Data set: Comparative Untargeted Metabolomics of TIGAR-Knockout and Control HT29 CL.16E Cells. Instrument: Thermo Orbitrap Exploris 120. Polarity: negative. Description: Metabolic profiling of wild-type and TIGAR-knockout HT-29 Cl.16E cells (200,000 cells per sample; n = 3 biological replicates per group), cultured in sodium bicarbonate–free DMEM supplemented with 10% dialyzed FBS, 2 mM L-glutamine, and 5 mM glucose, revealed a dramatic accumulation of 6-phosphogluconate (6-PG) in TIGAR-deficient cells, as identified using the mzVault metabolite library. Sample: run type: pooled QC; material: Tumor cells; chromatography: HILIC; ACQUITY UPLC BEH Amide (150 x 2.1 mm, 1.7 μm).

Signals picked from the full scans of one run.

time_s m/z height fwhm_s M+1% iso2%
275 318.040 1.1e6 10 14 -
275 358.032 6.1e5 6 14 -
275 231.099 9.1e5 3 - -
276 128.035 2.1e6 4 5 -
276 324.051 1.3e6 3 12 -
276 170.046 1.3e6 4 - -
276 292.061 9.3e5 5 - -
276 144.067 4.9e5 3 - -
276 73.029 2.1e6 2 - -
276 378.151 1.7e6 2 15 -
276 119.017 6.1e6 5 - -
276 533.113 1.2e6 6 20 -
276 116.072 4.9e5 3 - -
277 165.034 1.5e6 2 - -
277 103.004 1.4e6 4 - -
277 165.019 7.6e5 12 12 -
277 275.035 5.3e5 8 - -
277 172.958 1.7e6 2 - -
277 563.076 4.7e5 7 19 -
277 112.052 1.3e6 8 - -
277 167.997 8.8e5 5 - -
278 112.961 2.0e6 4 - -
278 116.929 1.2e6 5 - -
278 196.994 1.0e6 19 - -
278 462.092 6.5e5 3 16 -
278 87.009 2.5e6 5 4 -
278 164.955 2.2e6 5 - -
278 286.068 5.3e5 5 - -
278 433.194 5.0e5 2 - -
278 172.958 2.0e6 2 - -
278 87.020 1.3e6 9 - -
279 74.025 9.2e5 5 - -
279 384.152 1.1e6 2 19 -
279 307.041 5.1e5 9 - -
279 129.019 3.7e6 2 5 -
279 194.906 2.8e6 5 - -
279 138.971 1.4e6 2 - -
279 282.042 9.8e5 5 29 -
279 121.030 4.7e5 11 - -
280 112.961 2.1e6 3 - -
280 218.103 1.7e6 1 - -
280 200.030 1.6e6 4 - -
280 134.895 1.1e6 2 - -
280 208.935 6.8e5 5 - -
280 331.044 6.7e5 9 - -
280 398.104 6.7e5 2 - -
280 298.070 5.1e5 2 - -
280 286.050 2.0e6 8 16 7
280 562.092 1.9e6 3 - -
280 240.063 1.2e6 2 12 -
280 850.165 9.7e5 3 32 -
280 95.980 9.5e5 62 - -
280 202.083 7.1e5 3 - -
280 214.083 6.6e5 3 - -
280 211.997 6.1e5 2 - -
280 324.051 3.4e6 3 9 -
280 252.063 1.0e6 3 9 -
280 256.040 1.0e6 2 - -
280 134.047 1.0e6 4 - -
280 242.078 8.4e5 8 13 -
280 260.071 6.6e5 11 18 -
281 424.579 2.0e6 3 27 -
281 280.104 1.2e6 14 - -
281 226.083 1.0e6 11 10 -
281 242.044 7.8e5 2 - -
281 326.043 6.7e5 4 - -
281 259.005 4.7e5 4 - -
281 112.961 2.0e6 2 - -
281 580.103 1.6e6 3 23 9
282 156.030 2.3e6 1 6 -
282 114.020 5.6e6 2 4 -
282 130.051 5.5e6 2 5 -
282 88.040 4.2e6 2 4 -
282 115.004 1.6e6 2 6 -
282 112.040 6.4e5 2 - -
282 257.078 3.4e6 2 10 -
282 202.079 1.3e6 24 - -
282 305.069 8.1e5 4 - -
282 196.023 5.6e5 2 - -
283 198.033 3.9e6 14 - -
283 218.103 1.4e6 1 - -
283 172.958 2.0e6 1 - -
283 116.072 1.1e6 1 - -
284 231.062 1.5e6 2 7 -
284 116.072 2.1e6 1 - -
284 258.073 1.9e6 3 9 -
284 134.895 8.5e5 1 - -
284 111.020 6.7e5 4 - -
284 217.049 5.0e5 2 - -
285 181.072 5.6e6 4 7 -
285 261.073 1.1e6 2 14 -
285 172.958 2.6e6 4 - -
285 116.072 2.2e6 1 - -
285 112.961 1.9e6 4 - -
285 326.039 1.3e6 3 15 -
285 197.093 1.0e6 47 - -
285 270.073 7.0e5 2 12 -
285 196.002 5.3e5 4 - -
285 196.994 1.1e6 5 - -
285 111.020 7.3e5 1 - -
286 96.970 1.8e6 2 - -
286 78.959 1.1e6 5 - -
286 166.975 7.9e5 3 - -
286 243.062 3.6e6 2 9 -
286 199.001 5.4e5 4 - -
287 154.947 2.9e6 6 - -
287 196.994 1.2e6 1 - -
287 134.047 1.2e6 6 - -
287 116.072 2.3e6 2 - -
287 112.961 1.9e6 4 - -
287 533.113 9.1e5 5 - -
288 348.087 2.7e6 3 14 5
288 164.955 2.4e6 8 - -
288 784.150 5.2e6 2 30 8
288 112.052 1.2e6 9 7 -
288 95.980 9.5e5 10 - -
288 391.571 8.6e5 2 25 -
288 284.035 6.6e5 2 14 -
288 562.092 5.8e5 3 18 -
288 119.017 6.1e6 15 - -
288 664.118 4.1e6 2 23 5
288 134.047 3.3e6 3 - -
288 116.072 1.8e6 5 8 -
288 258.055 5.4e5 3 - -
288 806.132 5.3e5 2 27 -
289 224.068 1.6e6 3 8 -
289 266.545 7.4e5 2 21 -
289 686.099 5.6e5 2 22 -
289 115.004 2.9e6 1 - -
289 194.906 1.3e6 8 - -
289 225.052 7.3e5 2 - -
289 556.079 6.5e5 2 16 -
289 179.056 1.2e6 1 - -
290 134.047 2.8e6 3 6 -
290 164.955 2.1e6 2 - -
290 335.067 1.4e6 3 12 -
290 193.035 7.4e5 2 - -
290 570.076 6.3e5 2 19 -
290 89.024 3.6e6 2 - -
290 619.069 5.5e5 3 30 -
290 172.025 1.4e6 1 - -
291 113.024 1.3e6 2 - -
291 172.025 1.2e6 1 - -
291 72.993 1.7e6 6 - -
291 275.022 8.6e5 3 - -
291 111.020 8.3e5 5 - -
292 113.024 1.9e6 1 - -
292 134.895 7.3e5 2 - -
292 134.047 2.3e6 1 - -
292 112.052 1.4e6 6 - -
292 89.024 5.8e6 3 4 -
292 85.029 1.2e6 2 - -
292 151.018 6.9e5 2 - -
292 321.064 5.2e6 3 9 3
292 367.105 1.8e6 4 15 -
292 101.024 1.8e6 5 7 -
292 87.009 1.4e6 1 - -
292 320.067 1.4e6 3 13 32
292 276.973 1.2e6 2 - -
292 236.988 1.0e6 4 - -
292 119.035 9.9e5 7 - -
293 331.072 4.8e6 19 - -
293 535.081 1.3e6 2 20 -
293 73.029 5.0e5 5 - -
293 113.024 2.5e6 4 7 -
293 133.018 6.8e5 3 - -
293 353.053 6.6e5 7 - -
293 131.035 5.1e5 5 - -
293 278.981 4.8e5 6 - -
293 179.056 3.3e6 4 9 -
293 193.035 2.4e6 4 7 -
293 366.108 5.8e5 4 18 48
294 215.033 5.2e6 3 7 34
294 124.007 9.4e5 4 - -
294 275.054 5.0e5 3 - -
294 242.080 1.8e6 3 7 -
294 326.043 7.4e5 8 - -
294 129.019 5.2e5 4 - -
295 87.009 2.2e6 3 4 -
295 195.051 9.8e5 11 - -
295 394.146 4.7e5 2 - -
295 580.103 1.0e6 6 - -
295 161.046 8.2e5 7 - -
295 297.083 6.2e5 2 - -
295 198.033 2.3e6 2 - -
295 112.961 1.9e6 6 - -
295 320.092 1.5e6 3 11 -
295 119.017 5.9e6 2 - -
295 134.047 2.6e6 7 - -
295 134.895 5.7e5 1 - -
296 164.955 2.3e6 8 - -
296 134.018 1.7e6 4 - -
296 353.059 1.5e6 3 12 -
296 111.020 9.6e5 5 - -
296 548.113 4.9e5 3 22 -
297 386.033 3.5e6 3 10 8
297 172.958 1.6e6 3 - -
297 165.019 5.5e5 12 - -
297 112.961 1.6e6 2 - -
297 400.079 7.8e5 2 17 -
